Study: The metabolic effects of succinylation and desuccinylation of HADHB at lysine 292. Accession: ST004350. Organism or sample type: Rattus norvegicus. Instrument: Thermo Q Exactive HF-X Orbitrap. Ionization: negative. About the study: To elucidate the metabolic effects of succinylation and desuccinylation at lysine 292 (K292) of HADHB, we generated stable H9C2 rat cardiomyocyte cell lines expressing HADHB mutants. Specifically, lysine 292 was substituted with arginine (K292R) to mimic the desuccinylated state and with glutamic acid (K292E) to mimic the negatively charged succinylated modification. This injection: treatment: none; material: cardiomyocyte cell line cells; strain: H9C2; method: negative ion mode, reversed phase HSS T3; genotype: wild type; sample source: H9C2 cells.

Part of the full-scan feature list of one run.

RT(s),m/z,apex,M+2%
403,492.3088,3.1e6,-
403,737.5355,8.7e5,-
403,361.2384,8.6e5,-
404,223.0972,3.5e6,-
404,134.8641,1.9e6,-
404,542.2999,1.5e6,-
404,229.1805,1.4e6,-
404,97.0396,1.0e6,-
404,249.1492,9.9e5,-
404,237.1484,9.8e5,-
404,466.3291,7.3e5,-
404,834.5256,6.9e5,-
404,352.8941,6.7e5,-
405,317.2112,2.3e6,-
405,267.1955,1.6e6,-
405,791.5634,1.5e6,-
405,421.3682,1.3e6,-
405,302.0161,1.2e6,-
405,143.0701,1.1e6,-
405,362.2372,9.8e5,-
405,527.0269,9.5e5,-
405,744.5520,9.1e5,-
405,253.1803,8.3e5,-
405,190.9478,7.1e5,-
406,343.1674,4.0e6,32
406,299.2218,2.0e6,-
406,511.5003,1.7e6,-
406,775.5414,1.6e6,-
406,453.0305,1.6e6,-
406,591.4613,1.6e6,-
406,509.4876,1.6e6,-
406,447.0622,1.2e6,-
406,116.0342,1.1e6,-
406,409.2713,1.1e6,-
406,845.6079,1.0e6,-
406,840.5753,1.0e6,-
406,777.5622,9.6e5,-
406,391.0647,9.5e5,-
406,307.1898,8.9e5,-
406,302.2336,8.9e5,-
406,211.0791,8.0e5,-
406,804.5718,7.9e5,-
406,293.1589,7.1e5,-
406,379.2145,6.0e5,-
406,137.0345,5.6e5,-
406,520.2672,6.0e6,-
406,461.3685,2.8e6,-
406,582.5185,2.1e6,-
406,510.4958,2.0e6,-
406,465.3141,1.0e6,-
406,560.4857,6.8e5,-
406,303.0126,6.6e5,-
407,252.0817,1.1e6,-
407,263.1647,9.2e5,-
407,300.0264,9.0e5,-
407,99.0077,8.2e5,-
407,725.5351,6.9e5,-
407,253.2165,6.5e5,-
407,698.5156,6.4e5,-
408,544.2650,4.9e6,-
408,460.2826,4.5e6,-
408,239.0689,3.3e6,-
408,383.2059,1.7e6,-
408,353.1084,1.2e6,-
408,102.0186,9.4e5,-
408,767.5464,8.8e5,-
408,279.0907,6.4e5,-
408,243.0623,5.7e5,-
409,113.0682,7.2e5,-
409,179.0341,6.0e5,-
409,620.2878,6.1e6,-
409,530.2975,2.6e6,-
409,449.0458,1.5e6,-
409,87.0441,1.4e6,-
409,335.2954,1.1e6,-
409,532.3006,9.5e5,-
409,450.0437,8.2e5,-
409,576.2746,8.0e5,-
410,295.2279,7.3e6,-
410,197.1538,4.1e6,-
410,281.2482,3.9e6,-
410,541.0829,3.3e6,23
410,233.1900,3.2e6,-
410,431.0302,2.5e6,36
410,724.5192,1.9e6,-
410,215.1646,1.9e6,-
410,766.5359,1.8e6,-
410,389.2075,1.3e6,-
410,373.0981,9.9e5,-
410,356.2623,9.1e5,-
410,236.1647,6.2e5,-
411,451.0318,6.6e6,-
411,301.0160,4.9e6,-
411,325.2009,1.7e6,-
411,545.2687,1.6e6,-
411,257.1314,1.3e6,-
411,209.1539,1.2e6,-
411,719.4890,8.8e5,-
411,243.1600,7.5e5,-
411,287.2230,5.8e5,-
412,106.9796,4.7e6,-
412,343.2277,3.2e6,-
412,595.2885,2.0e6,-
412,621.3005,1.7e6,-
412,455.2405,1.6e6,-
412,499.0705,1.6e6,-
412,572.3370,1.2e6,-
412,220.1698,1.2e6,-
412,167.0194,1.1e6,-
412,496.2631,1.1e6,-
412,463.0932,9.4e5,-
412,366.1486,8.7e5,-
412,247.1869,2.6e6,-
412,508.2679,1.8e6,-
412,240.0598,1.7e6,-
412,529.3139,1.3e6,-
412,471.4378,9.5e5,-
412,188.9509,9.2e5,-
412,327.2536,9.1e5,-
412,89.0200,6.5e5,-
413,371.0638,3.1e6,-
413,243.1955,3.0e6,-
413,241.0380,2.6e6,-
413,498.3531,1.6e6,-
413,136.0506,9.1e5,-
413,407.2542,8.0e5,-
413,84.9896,6.3e5,-
414,247.1704,4.3e6,-
414,524.2980,3.3e6,-
414,237.0913,1.2e6,-
414,314.9383,1.1e6,-
414,230.9860,8.9e5,-
414,445.0841,8.5e5,-
414,511.9971,8.3e5,-
414,281.2113,7.0e5,-
414,275.1666,6.7e5,-
414,147.0290,5.6e5,-
415,506.3235,6.8e6,-
415,556.3132,2.7e6,43
415,250.1804,1.8e6,-
415,481.3032,1.1e6,-
415,119.5721,1.1e6,-
415,92.0242,8.8e5,-
415,83.0238,4.2e6,-
415,293.2127,4.1e6,-
415,774.5347,3.8e6,-
415,379.3147,3.6e6,-
415,772.5245,2.4e6,-
415,284.2524,1.2e6,-
415,109.0395,1.1e6,-
415,298.1803,6.9e5,-
416,528.3090,5.6e6,-
416,343.1694,3.3e6,-
416,357.0128,2.4e6,-
416,109.0695,2.3e6,-
416,343.2851,2.0e6,-
416,548.3090,2.0e6,-
416,380.3192,1.5e6,-
416,351.1840,1.4e6,-
416,109.0739,1.3e6,-
416,285.2428,1.0e6,-
416,239.1646,9.0e5,-
416,100.0030,7.0e5,-
416,93.2604,6.4e5,-
416,342.2462,5.6e5,-
417,433.0644,4.5e6,25
417,536.2050,2.8e6,-
417,345.2428,2.7e6,-
417,567.5317,2.5e6,-
417,546.2810,2.2e6,-
417,795.5116,1.5e6,-
417,409.0217,1.4e6,-
417,393.3360,1.3e6,-
417,251.0597,1.2e6,-
417,355.2842,8.5e5,-
417,255.1598,7.9e5,-
417,390.2683,7.4e5,-
418,279.0913,5.3e6,-
418,297.2785,4.9e6,-
418,277.1446,3.5e6,-
418,307.1209,2.4e6,-
418,343.2066,2.4e6,-
418,701.5279,1.1e6,-
418,555.2731,1.0e6,-
418,333.1700,8.7e5,-
418,472.3136,8.4e5,-
418,144.9905,8.3e5,-
418,395.2897,8.0e5,-
418,281.0870,7.1e5,-
418,143.1067,5.7e5,-
418,282.9946,5.6e5,-
418,297.1515,6.3e6,-
418,284.2218,3.0e6,-
418,332.1667,2.0e6,-
418,180.9888,1.8e6,-
418,510.9973,1.6e6,-
418,463.2830,1.4e6,-
418,372.0653,1.2e6,-
418,329.2682,1.2e6,-
418,348.8991,1.1e6,-
418,759.5174,1.1e6,-
418,306.2207,1.0e6,-
418,528.2695,9.1e5,-
418,496.2696,8.7e5,-
418,434.2332,8.6e5,-
418,139.9434,7.0e5,-
418,78.9580,6.4e5,-
418,125.0232,5.7e5,-
419,321.2426,3.3e6,-
419,330.2641,1.8e6,-
419,337.1322,7.5e5,-
419,341.2694,6.9e5,-
419,89.0266,6.2e5,-
419,475.2876,5.5e5,-
419,778.5757,5.4e5,-
420,300.1991,5.6e6,-
420,157.0511,2.4e6,-
420,522.2839,2.1e6,-
420,163.0614,2.0e6,-
420,91.0291,1.5e6,-
420,98.0237,1.4e6,-
420,174.0144,1.2e6,-
420,136.0505,1.1e6,-
420,124.0505,1.0e6,-
420,411.1506,9.1e5,-
420,357.0771,8.6e5,-
420,334.2051,8.3e5,-
420,841.5048,5.3e5,-
421,148.9925,2.2e6,-
421,211.1702,2.0e6,-
421,325.3110,1.3e6,-
421,433.0113,9.1e5,-
421,251.1109,8.7e5,-
421,433.1415,4.9e6,-
421,280.9830,2.1e6,-
421,254.1586,7.8e5,-
421,554.2841,6.3e5,-
421,197.0198,5.5e5,-
422,84.0081,6.9e6,-
422,243.1950,2.8e6,-
422,223.1698,2.7e6,-
422,466.2940,2.6e6,-
422,719.4887,1.5e6,-
422,387.0960,1.2e6,-
422,793.5026,1.2e6,-
422,310.2821,9.4e5,-
422,372.2766,8.9e5,-
422,432.2771,7.2e5,-
422,574.3266,7.0e5,-
422,421.2709,5.5e5,-
422,85.0032,5.2e5,-
423,225.0615,5.2e6,-
423,244.9842,3.9e6,-
423,745.5013,3.7e6,-
423,205.1594,3.0e6,-
423,344.9779,3.0e6,-
423,819.5142,2.8e6,-
423,507.2726,1.8e6,-
423,482.3056,1.7e6,-
423,527.0264,1.4e6,-
423,134.0348,1.4e6,-
423,467.3015,1.3e6,-
423,797.5265,1.3e6,-
423,150.0074,1.3e6,-
423,151.0055,1.1e6,-
423,107.0242,1.1e6,-
423,425.0697,1.0e6,-
423,194.9875,1.0e6,-
423,201.9561,1.0e6,-
423,107.9845,9.6e5,-
423,817.5023,9.1e5,-
423,99.0078,8.7e5,-
423,296.2306,8.7e5,-
423,347.2585,8.4e5,-
423,287.2221,7.5e5,-
423,136.9634,7.3e5,-
423,95.0240,6.8e5,-
423,175.0613,6.3e5,-
423,315.1257,6.1e5,-
424,253.1265,6.8e6,-
424,146.9958,6.1e6,-
424,145.0505,5.0e6,-
424,130.0400,3.4e6,-
424,771.5121,2.8e6,-
424,481.2562,2.6e6,-
424,132.8993,2.5e6,-
424,109.0395,2.3e6,-
424,118.0397,2.0e6,-
424,129.0184,1.9e6,-
424,137.8909,1.8e6,-
424,186.0772,1.8e6,-
424,259.1909,1.5e6,-
424,171.0663,1.5e6,-
424,147.0666,1.5e6,-
424,132.0555,1.5e6,-
424,133.0129,1.2e6,-
424,509.0189,1.1e6,-
424,363.2196,8.1e5,-
424,184.0623,7.6e5,-
424,173.0815,7.0e5,-
424,161.0452,6.6e5,-
424,435.0037,5.6e5,-
424,159.9381,6.3e6,-
424,409.3115,5.5e6,-
424,312.1712,4.8e6,-
424,345.2085,3.2e6,-
424,156.9435,3.0e6,-
424,372.3025,1.7e6,-
424,183.0036,1.7e6,-
424,350.8965,1.4e6,-
424,103.0024,1.4e6,-
424,115.0026,1.2e6,-
424,307.1580,1.0e6,-
424,350.2150,1.0e6,-
424,300.0262,9.3e5,-
424,377.0788,8.9e5,-
424,305.1774,8.4e5,-
424,822.5314,7.1e5,-
424,865.4997,6.6e5,-
424,352.8940,6.2e5,-
424,291.1974,5.4e5,-
424,283.1108,5.3e5,-
425,353.2006,3.8e6,-
425,465.2891,2.7e6,-
425,257.2112,1.5e6,-
425,160.9364,1.5e6,-
425,122.0351,1.1e6,-
425,391.2163,9.9e5,-
425,316.9351,9.4e5,-
425,769.5017,8.9e5,-
425,112.9362,7.2e5,-
425,122.9747,6.9e5,-
425,407.2544,6.8e5,-
425,323.2583,6.0e5,-
426,449.0564,1.8e6,-
426,135.9696,1.7e6,-
426,411.0376,1.1e6,-
426,276.1597,8.3e5,-
426,446.9969,6.4e5,-
426,138.8889,6.1e5,-
426,649.0907,6.0e5,-
426,297.2064,6.0e5,-
426,127.0173,5.4e5,-
426,265.1312,5.3e5,-
426,743.4845,5.3e5,-
426,79.9564,5.2e5,-
426,561.0345,5.1e5,-
427,361.1865,5.3e6,11
427,431.1505,3.5e6,-
427,263.1646,3.3e6,-
427,700.5231,1.4e6,-
427,821.5319,1.3e6,-
427,397.3055,1.2e6,-
427,548.3456,1.2e6,-
427,323.1708,1.2e6,-
427,505.0483,9.9e5,-
427,413.1389,9.1e5,-
427,339.1403,9.0e5,-
427,253.1805,8.6e5,-
427,760.5182,6.8e5,-
427,282.9940,6.6e5,-
427,84.9896,6.4e5,-
427,764.5192,6.1e5,-
427,299.2578,7.3e6,-
427,774.5354,3.1e6,-
427,133.0507,2.9e6,-
427,121.0506,1.8e6,-
427,116.0241,1.4e6,-
427,327.2535,1.3e6,-
427,406.9486,1.1e6,-
427,360.2197,1.1e6,-
427,294.9813,7.1e5,-
427,404.9507,6.8e5,-
427,327.2893,6.8e5,-
427,357.2220,6.3e5,-
427,293.2087,5.7e5,-
428,307.1213,2.0e6,-
428,443.2943,1.6e6,-
428,413.0352,1.4e6,-
428,321.1734,1.4e6,-
428,408.9459,8.6e5,-
428,384.9025,8.1e5,-
428,463.2819,8.0e5,-
428,372.9866,7.6e5,-
429,225.1848,6.8e6,-
429,435.2747,1.6e6,-
429,314.2508,1.2e6,-
429,249.1854,8.9e5,-
429,433.0107,7.3e5,-
429,777.5622,5.7e5,-
430,362.2354,2.8e6,-
430,573.0875,1.9e6,86
430,411.2294,1.1e6,-
430,388.1544,8.9e5,-
430,379.0754,8.2e5,-
430,382.9040,7.5e5,-
430,440.3414,6.2e6,-
430,415.2922,2.4e6,-
430,759.6400,2.3e6,-
430,425.3193,1.9e6,-
